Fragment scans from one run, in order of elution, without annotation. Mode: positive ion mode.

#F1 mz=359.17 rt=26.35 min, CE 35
Very strong (>60%):
342.39; 329.16
Strong (25-60%):
351.54; 332.70; 331.69; 318.54; 317.33; 313.31; 305.12; 302.36; 297.10; 255.66; 243.41; 233.05; 214.30; 205.11; 203.56; 186.17; 178.42; 133.00
Medium (5-25%):
345.29; 341.22; 330.00; 327.33; 324.26; 316.31; 300.42; 299.44; 290.21; 250.20; 239.17; 225.22; 208.67; 204.22; 191.24; 181.36

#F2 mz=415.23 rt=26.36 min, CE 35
Very strong (>60%):
359.98
Medium (5-25%):
385.20; 361.05; 342.09

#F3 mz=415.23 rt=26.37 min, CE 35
Very strong (>60%):
398.30; 371.16
Strong (25-60%):
397.57; 396.80; 380.28; 372.21; 356.23; 298.33; 229.86; 175.13; 163.12
Medium (5-25%):
383.62; 369.38; 362.50; 353.65; 327.13; 324.15; 297.23; 295.36; 285.14; 279.20; 273.29; 268.26; 253.17; 249.24; 234.12; 230.58; 228.17; 226.06; 225.35; 223.46; 219.28; 202.26; 194.82; 185.35; 183.26

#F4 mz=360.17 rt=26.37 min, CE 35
Very strong (>60%):
341.94
Medium (5-25%):
324.08; 315.09; 238.01
Weak (<5%):
297.36

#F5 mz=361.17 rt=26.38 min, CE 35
Very strong (>60%):
343.01
Medium (5-25%):
325.08
Weak (<5%):
329.29; 239.13

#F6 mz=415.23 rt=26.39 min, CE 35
Very strong (>60%):
359.17
Strong (25-60%):
397.33; 341.24
Medium (5-25%):
398.50; 396.51; 379.60; 369.91; 368.63; 358.43; 340.51; 297.44; 294.47; 276.33; 236.91; 216.36
Weak (<5%):
367.77; 354.74; 327.28; 323.26; 271.70; 268.42; 241.29

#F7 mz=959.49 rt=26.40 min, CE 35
Very strong (>60%):
665.01; 473.17
Strong (25-60%):
826.97; 647.34; 519.10; 455.09
Medium (5-25%):
941.40; 940.33; 939.21; 813.12; 812.31; 796.78; 680.87; 633.45; 628.87; 619.07; 600.88; 583.27; 565.21; 501.47; 500.81; 483.45; 439.51; 437.42; 427.40; 279.00
Weak (<5%):
913.67; 809.34; 663.39; 651.36; 569.07; 518.40; 441.20; 411.29

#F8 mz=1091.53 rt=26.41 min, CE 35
Very strong (>60%):
872.32
Strong (25-60%):
1073.50; 1058.08; 1056.97; 841.37
Medium (5-25%):
1064.12; 1055.17; 1030.75; 1019.39; 951.10; 925.42; 892.61; 882.83; 764.32; 753.36; 508.37; 417.63
Weak (<5%):
1071.01

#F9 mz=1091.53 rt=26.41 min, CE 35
Very strong (>60%):
1074.18; 983.31
Strong (25-60%):
952.08; 930.39; 891.67; 881.78; 790.81; 761.51; 592.40; 394.47
Medium (5-25%):
1064.00; 994.28; 992.94; 922.87

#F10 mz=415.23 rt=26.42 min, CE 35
Very strong (>60%):
399.26; 385.15; 361.13; 343.14
Strong (25-60%):
360.47
Medium (5-25%):
401.45; 398.21; 381.50; 372.17; 371.17; 354.33; 353.44; 325.56; 314.19; 303.23; 292.33; 285.03; 266.19; 265.09; 220.35; 215.13; 214.15; 200.23; 186.53
Weak (<5%):
388.13; 380.61; 367.36; 357.53; 299.74; 256.66; 255.08; 204.30; 162.27; 119.35

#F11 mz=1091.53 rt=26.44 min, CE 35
Very strong (>60%):
1060.02; 1057.26; 1045.40; 959.26; 797.29; 665.24; 519.05; 473.31
Strong (25-60%):
1075.06; 1074.37; 1072.46; 1071.58; 1047.35; 1044.78; 982.55; 958.42; 954.23; 928.71; 923.44; 922.45; 908.65; 847.49; 832.40; 795.22; 779.53; 764.41; 744.54; 664.33; 647.09; 597.58; 583.43; 501.31; 482.64; 469.32
Medium (5-25%):
567.70; 421.50

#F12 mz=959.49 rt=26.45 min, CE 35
Very strong (>60%):
941.48; 914.41; 909.40
Strong (25-60%):
942.66; 940.44; 933.33; 910.66; 857.19; 827.64; 745.24; 627.23; 547.00; 521.47; 459.36; 439.08; 434.35
Medium (5-25%):
915.34; 871.31; 870.60; 866.32; 836.35; 826.71; 806.18; 756.20; 685.44; 665.30; 617.24; 599.40; 572.39; 542.60; 468.47; 457.39; 424.64; 369.60; 334.29; 287.14

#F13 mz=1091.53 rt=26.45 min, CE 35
Very strong (>60%):
985.75
Strong (25-60%):
1059.69; 1047.72; 916.37; 915.46; 838.09
Medium (5-25%):
1074.40; 1016.03; 981.38; 962.80; 926.95; 907.56; 824.21; 755.69; 624.81; 599.97; 461.34

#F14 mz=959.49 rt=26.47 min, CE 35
Very strong (>60%):
942.54
Strong (25-60%):
924.34; 915.67; 874.46; 615.04
Medium (5-25%):
916.81; 903.92; 901.79; 886.16; 836.50; 835.36; 787.37; 775.56; 772.32; 752.28; 747.37; 732.54; 697.63; 612.51; 469.44
Weak (<5%):
941.80; 872.89; 781.53; 770.29; 542.49

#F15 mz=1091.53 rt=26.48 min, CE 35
Very strong (>60%):
1046.64; 958.86; 945.01; 797.03; 473.20
Strong (25-60%):
1072.61; 1045.49; 1044.51; 992.04; 983.06; 922.66; 909.36; 898.09; 874.08; 857.56; 807.72; 761.08; 756.76; 755.62; 713.34; 664.97; 647.38; 604.89; 587.55; 530.95; 518.81; 467.30
Medium (5-25%):
1071.51; 1055.33; 1030.41; 943.65; 911.59; 771.33; 742.93; 741.09; 601.26

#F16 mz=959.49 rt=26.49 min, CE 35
Very strong (>60%):
927.48; 827.11
Strong (25-60%):
941.60; 926.53; 914.61; 763.40; 627.35; 596.80; 537.80; 440.69
Medium (5-25%):
942.83; 940.64; 924.95; 817.44; 807.33; 783.35; 773.37; 758.12; 753.27; 748.41; 703.64; 702.00; 694.98; 668.46; 645.16; 620.47; 610.48; 599.35; 568.09; 559.60; 475.70; 436.22; 403.29; 378.56; 363.12; 345.48

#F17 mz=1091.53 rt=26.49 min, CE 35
Very strong (>60%):
1074.36; 1047.89; 894.40; 828.21; 805.76
Strong (25-60%):
972.90; 935.76; 924.81; 918.19; 916.41; 910.31; 887.35; 808.30; 752.72; 740.23; 673.74; 626.42; 530.36; 507.25; 445.40
Medium (5-25%):
996.15; 913.06; 909.43; 868.71; 849.80; 814.35; 741.68; 735.34; 567.89; 543.51; 387.33

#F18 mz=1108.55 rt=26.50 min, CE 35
Very strong (>60%):
945.93
Strong (25-60%):
1080.27; 1027.10; 1011.60; 969.74; 941.39; 927.54; 893.76; 854.52; 821.16; 667.49; 440.35
Medium (5-25%):
1076.31; 1072.37; 1064.89; 1045.88; 1021.64; 1012.28; 975.44; 955.56; 950.97; 912.91; 896.43; 750.83; 688.56; 658.96; 656.50; 646.92; 613.57; 532.48; 517.08; 450.34; 442.53; 409.48; 318.20
Weak (<5%):
942.52

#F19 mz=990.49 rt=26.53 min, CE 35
Very strong (>60%):
972.53
Strong (25-60%):
971.52; 958.98; 954.99; 914.91; 802.66; 712.15; 710.56; 707.76; 705.36; 703.89; 546.67; 525.35; 519.01
Medium (5-25%):
960.86; 957.11; 954.26; 945.47; 944.05; 939.34; 928.57; 902.45; 860.39; 852.41; 825.95; 823.48; 821.69; 814.04; 796.87; 745.27; 709.53; 708.48; 685.34; 639.46; 565.24; 444.49

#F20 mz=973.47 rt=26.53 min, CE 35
Very strong (>60%):
955.53; 929.63; 903.07
Strong (25-60%):
954.75; 940.45; 927.93; 881.43; 553.34
Medium (5-25%):
942.74; 941.61; 923.79; 911.54; 908.42; 896.29; 884.61; 883.57; 866.72; 844.20; 786.63; 783.25; 750.26; 698.31; 672.26; 639.67; 638.40; 597.42; 579.68; 573.16; 565.75; 558.72; 540.65; 528.29; 511.43; 471.49; 417.91; 400.20

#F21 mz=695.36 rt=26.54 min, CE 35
Very strong (>60%):
677.27; 676.30; 663.34; 662.35
Strong (25-60%):
501.21
Medium (5-25%):
661.38; 659.37; 657.04; 651.70; 650.27; 649.19; 648.01; 646.80; 644.67; 631.37; 611.39; 597.58; 571.92; 567.18; 565.44; 564.48; 554.40; 549.31; 548.49; 547.47; 546.52; 540.24; 519.42; 518.66; 496.92; 495.54; 473.16; 455.36; 421.31; 411.41; 351.20

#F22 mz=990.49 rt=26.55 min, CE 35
Very strong (>60%):
973.01; 708.46; 707.60
Strong (25-60%):
968.10; 959.57; 914.53; 851.35; 824.24; 809.77; 693.53; 639.40; 464.43; 456.53; 437.43; 419.42; 357.19; 305.27
Medium (5-25%):
974.01; 947.48; 946.70; 945.83; 941.58; 901.46; 885.42; 884.37; 877.95; 839.42; 783.27; 710.63; 705.68; 676.50; 594.28; 538.41; 520.07; 467.27; 388.36

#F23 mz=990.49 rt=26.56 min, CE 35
Very strong (>60%):
665.00; 473.19
Strong (25-60%):
647.36; 619.19; 519.03; 501.26; 455.18
Medium (5-25%):
841.10; 840.43; 823.00; 805.00; 796.95; 695.02; 677.16; 659.20; 648.87; 630.99; 628.94; 613.30; 583.09; 500.64; 439.34; 437.34; 427.33; 419.29; 409.38; 391.44
Weak (<5%):
694.08; 618.58; 614.87; 600.81; 483.29

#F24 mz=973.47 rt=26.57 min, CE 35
Very strong (>60%):
928.52
Strong (25-60%):
955.32; 886.96; 566.57
Medium (5-25%):
942.53; 941.91; 940.69; 936.40; 929.66; 914.95; 910.83; 896.45; 863.18; 859.23; 828.58; 805.46; 794.52; 787.25; 771.83; 770.39; 762.39; 760.93; 751.82; 735.26; 700.31; 691.55; 650.29; 644.43; 625.42; 551.38; 478.40; 462.38; 419.56; 390.49; 372.24; 363.32

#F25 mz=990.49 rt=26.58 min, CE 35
Very strong (>60%):
946.87; 945.91
Strong (25-60%):
973.57; 926.59; 902.71; 867.20; 821.07; 713.64; 706.30; 704.47; 473.74; 395.65
Medium (5-25%):
959.17; 947.60; 929.31; 903.36; 854.60; 849.85; 825.50; 822.44; 813.28; 809.60; 806.38; 795.21; 779.33; 778.26; 754.12; 710.44; 707.57; 684.27; 639.56; 621.22; 618.76; 591.55; 464.67; 438.38

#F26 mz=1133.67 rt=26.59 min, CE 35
Very strong (>60%):
1003.45; 725.38; 721.75
Strong (25-60%):
1117.30; 1063.65; 1015.30; 1000.64; 991.85; 967.61; 719.68; 718.74; 717.97; 714.47; 681.80
Medium (5-25%):
1091.47; 1073.60; 1065.63; 1061.34; 1046.36; 1045.60; 1033.41; 1014.57; 1013.62; 1012.31; 985.44; 959.37; 931.94; 879.99; 855.69; 789.53; 735.73; 715.71; 599.24; 562.66; 449.18; 440.01

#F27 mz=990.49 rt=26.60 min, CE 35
Very strong (>60%):
665.09; 518.98; 473.21
Strong (25-60%):
840.82; 647.34; 618.98; 501.38; 455.37
Medium (5-25%):
840.10; 823.45; 822.78; 796.90; 695.04; 677.23; 676.38; 664.49; 659.16; 648.95; 631.31; 630.48; 628.94; 613.17; 601.13; 583.13; 565.09; 500.77; 483.25; 472.59; 454.67; 439.36; 437.24; 427.32; 409.44; 393.37
Weak (<5%):
954.90; 419.28

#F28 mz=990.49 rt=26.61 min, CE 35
Very strong (>60%):
711.63; 710.59; 709.58; 708.54; 707.60; 706.61
Strong (25-60%):
946.32; 712.64
Medium (5-25%):
973.73; 973.10; 959.25; 957.70; 947.43; 945.00; 926.44; 909.58; 857.82; 839.48; 824.80; 800.36; 794.19; 773.49; 751.57; 745.04; 713.44; 705.66; 704.43; 703.54; 687.42; 682.31; 674.55; 610.16; 603.82; 566.35; 461.57; 458.33

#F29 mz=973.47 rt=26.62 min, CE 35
Very strong (>60%):
928.13
Strong (25-60%):
955.28; 929.85; 912.57; 910.93; 883.68; 779.51; 721.57; 696.57; 545.35
Medium (5-25%):
954.35; 941.45; 940.09; 936.21; 929.18; 885.67; 823.40; 813.51; 806.63; 769.78; 759.62; 735.44; 703.75; 700.08; 688.18; 659.45; 649.67; 639.58; 597.34; 579.73; 560.87; 499.84; 421.64; 417.07; 335.40; 308.34

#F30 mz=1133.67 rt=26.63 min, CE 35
Very strong (>60%):
725.59; 709.60
Strong (25-60%):
1103.21; 1063.63; 1042.38; 1015.74; 1014.83; 1004.88; 1003.45; 724.77; 719.53; 718.46; 717.52; 714.73; 705.15
Medium (5-25%):
1118.02; 1117.33; 1094.01; 1091.59; 1033.44; 1013.46; 941.15; 909.44; 883.05; 858.86; 855.51; 853.52; 787.91; 765.10; 742.59; 675.14; 631.47; 445.43; 440.15; 438.06; 421.15

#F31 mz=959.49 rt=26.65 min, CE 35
Very strong (>60%):
941.35
Strong (25-60%):
914.66; 911.10; 849.82; 801.88; 791.71; 762.53; 721.82; 585.50; 579.59; 490.20; 478.09
Medium (5-25%):
940.30; 928.49; 915.33; 852.57; 843.83; 806.21; 788.50; 785.98; 774.15; 771.62; 754.63; 749.20; 727.53; 724.39; 713.00; 647.18; 609.48; 602.28; 583.58; 502.18; 487.53; 473.19; 392.07; 321.20

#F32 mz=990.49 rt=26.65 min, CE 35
Very strong (>60%):
710.49; 709.51; 708.57; 706.51
Strong (25-60%):
712.47; 711.47; 707.53; 705.49
Medium (5-25%):
704.70; 703.53

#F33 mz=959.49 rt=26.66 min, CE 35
Very strong (>60%):
943.52; 916.41; 915.40
Strong (25-60%):
942.56; 941.36; 924.56; 879.93; 875.99; 808.51; 796.18; 792.62; 779.72; 778.89; 776.46; 772.01; 756.82; 729.87; 721.72; 709.90; 588.68; 557.47
Medium (5-25%):
929.68; 904.60; 831.17; 790.42; 761.76; 749.57; 745.37; 738.72; 730.55; 681.30; 644.44; 640.48; 459.41; 400.02; 361.20

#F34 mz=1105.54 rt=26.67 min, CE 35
Very strong (>60%):
1077.21; 1059.51; 1028.77; 854.44; 785.60
Strong (25-60%):
1077.95; 1072.68; 1068.64; 1060.73; 1054.67; 1043.45; 1030.86; 1003.37; 948.73; 890.13; 880.61; 869.34; 858.57; 782.25; 761.85; 681.66; 612.06; 550.49; 476.10; 372.21
Medium (5-25%):
1087.76; 1055.68; 1031.49; 994.89; 922.62; 901.29; 779.37; 771.25; 547.55; 517.54; 469.39

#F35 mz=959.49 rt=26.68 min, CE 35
Very strong (>60%):
665.11
Strong (25-60%):
942.39; 940.50; 939.16; 826.97; 812.31; 647.34; 519.10; 501.13; 473.30
Medium (5-25%):
941.69; 935.38; 926.35; 925.55; 923.70; 922.35; 921.20; 919.59; 915.32; 913.18; 906.68; 813.26; 797.01; 763.59; 680.68; 649.77; 638.28; 634.83; 605.18; 595.32; 583.16; 475.36; 465.52; 455.29; 441.27; 439.47

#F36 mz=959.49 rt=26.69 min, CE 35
Very strong (>60%):
942.43; 941.60; 927.32; 916.30; 915.63; 910.57; 867.47; 840.99; 766.47
Strong (25-60%):
928.85; 870.43; 835.36; 814.74; 756.36; 640.42; 448.63; 438.36; 401.62
Medium (5-25%):
827.63; 795.45; 765.73; 749.48; 712.63; 704.66; 601.28; 598.48; 575.35

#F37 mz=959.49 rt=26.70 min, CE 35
Very strong (>60%):
944.43; 928.26; 925.54; 731.71
Strong (25-60%):
943.52; 917.36; 885.31; 875.54; 795.96; 780.36; 712.56; 686.47; 680.05; 659.53; 650.39; 439.55
Medium (5-25%):
916.63; 915.80; 905.22; 881.46; 831.38; 797.55; 792.28; 529.01; 353.04

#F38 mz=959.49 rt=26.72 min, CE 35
Very strong (>60%):
942.47; 912.36; 709.46; 665.19; 473.23
Strong (25-60%):
941.63; 928.47; 926.47; 915.92; 914.44; 906.62; 865.58; 854.28; 827.13; 825.53; 824.33; 811.94; 809.41; 802.23; 795.70; 790.36; 779.10; 678.60; 647.26; 620.95; 604.94; 518.77; 501.20; 455.28; 440.98; 419.97; 409.38; 357.90; 324.02
Medium (5-25%):
837.44; 729.20

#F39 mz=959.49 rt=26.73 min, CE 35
Very strong (>60%):
942.69
Strong (25-60%):
792.71; 789.84; 758.82; 645.14; 641.66; 523.37
Medium (5-25%):
927.85; 924.57; 915.66; 873.27; 785.40; 780.52; 756.42; 708.49; 640.16; 632.43; 615.82; 494.22; 297.22

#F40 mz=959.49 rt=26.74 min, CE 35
Very strong (>60%):
943.60; 928.91; 781.83; 479.50
Strong (25-60%):
924.66; 917.96; 916.52; 833.45; 815.30; 796.36; 767.41; 764.57; 739.49; 651.18; 614.16
Medium (5-25%):
831.33; 783.93; 661.82; 540.70

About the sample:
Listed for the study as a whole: Medicago truncatula, blank sample
MS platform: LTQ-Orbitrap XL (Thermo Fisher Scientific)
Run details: tissue: shoot; treatment: 13C-labeled; organism: Medicago truncatula
Data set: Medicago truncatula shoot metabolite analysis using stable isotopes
